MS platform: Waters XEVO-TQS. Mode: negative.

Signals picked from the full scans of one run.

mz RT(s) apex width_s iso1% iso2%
236.395 563 4.0e6 14 - -
236.587 563 3.9e6 10 - -
231.273 563 3.7e6 12 - -
235.307 563 3.4e6 8 - -
257.718 563 3.3e6 10 - -
254.068 563 3.0e6 10 - -
134.194 563 2.8e6 10 - -
253.364 563 2.5e6 8 - -
230.824 565 1.0e7 14 - -
235.051 565 9.8e6 16 - -
234.538 565 9.6e6 16 - -
233.194 565 9.1e6 16 - -
231.017 565 9.0e6 12 - -
230.568 565 8.8e6 16 - -
230.504 565 8.2e6 16 - -
230.632 565 7.8e6 16 - -
231.081 565 7.5e6 14 - -
233.322 565 5.1e6 10 - -
236.972 565 4.7e6 10 - -
230.312 565 4.7e6 12 - -
236.716 565 4.7e6 12 - -
253.428 565 4.1e6 10 - -
230.248 565 3.3e6 16 - -
256.246 565 3.3e6 8 - -
232.169 565 2.8e6 10 - -
257.462 565 1.9e6 14 - -
230.760 567 7.3e6 14 - -
59.393 567 5.1e6 8 - -
58.433 567 4.8e6 10 - -
237.036 567 4.6e6 14 - -
61.635 567 4.0e6 8 - -
236.908 567 3.7e6 20 - -
62.147 567 3.7e6 12 - -
189.330 567 3.3e6 14 - -
58.369 567 3.2e6 10 - -
61.699 567 3.2e6 10 - -
257.910 567 2.6e6 8 - -
62.083 567 2.6e6 24 - -
62.211 567 2.5e6 16 - -
278.657 567 2.2e6 8 - -
174.730 567 2.0e6 14 - -
59.329 569 1.2e7 10 - -
232.297 569 8.3e6 20 - -
188.946 569 4.6e6 18 - -
189.138 569 3.9e6 18 - -
188.690 569 3.6e6 18 - -
189.074 569 3.6e6 18 - -
174.666 569 3.4e6 14 - -
234.218 569 3.2e6 20 - -
189.394 569 3.2e6 12 - -
174.922 569 2.7e6 16 - -
175.050 569 2.7e6 18 - -
202.777 571 8.1e6 18 - -
202.905 571 6.8e6 20 - -
203.162 571 6.7e6 20 - -
188.818 571 6.7e6 10 - -
202.585 571 5.9e6 20 - -
203.098 571 5.8e6 22 - -
189.010 571 5.7e6 14 - -
188.754 571 5.3e6 14 - -
188.562 571 5.2e6 10 - -
188.882 571 5.1e6 14 - -
203.290 571 5.0e6 31 - -
203.226 571 4.7e6 31 - -
189.202 571 4.5e6 14 - -
232.233 571 4.5e6 16 - -
189.266 571 4.4e6 14 - -
188.497 571 4.1e6 12 - -
188.626 571 3.7e6 18 - -
188.433 571 3.0e6 14 - -
174.858 571 3.0e6 14 - -
218.914 571 2.0e6 8 - -
202.969 573 9.3e6 16 - -
202.713 573 6.6e6 16 - -
175.242 573 3.0e6 16 - -
202.649 575 7.0e6 14 - -
203.034 575 6.5e6 27 - -
202.521 575 5.6e6 12 - -
202.457 575 3.0e6 12 - -
218.594 575 1.6e6 12 - -
218.146 575 1.4e6 10 - -
202.841 577 5.5e6 24 - -
203.354 577 4.1e6 24 - -
218.786 579 1.8e6 18 - -
219.298 579 1.1e6 22 - -
137.332 581 1.7e6 12 - -
203.546 581 1.6e6 22 - -
218.274 581 1.3e6 14 - -
235.307 581 8.2e5 12 - -
788.089 583 6.7e5 12 - -
58.433 585 7.3e6 14 - -
58.240 585 2.8e6 12 - -
58.176 585 1.5e6 8 - -
59.393 587 8.8e6 10 - -
58.369 589 5.4e6 16 - -
141.046 591 2.9e6 18 - -
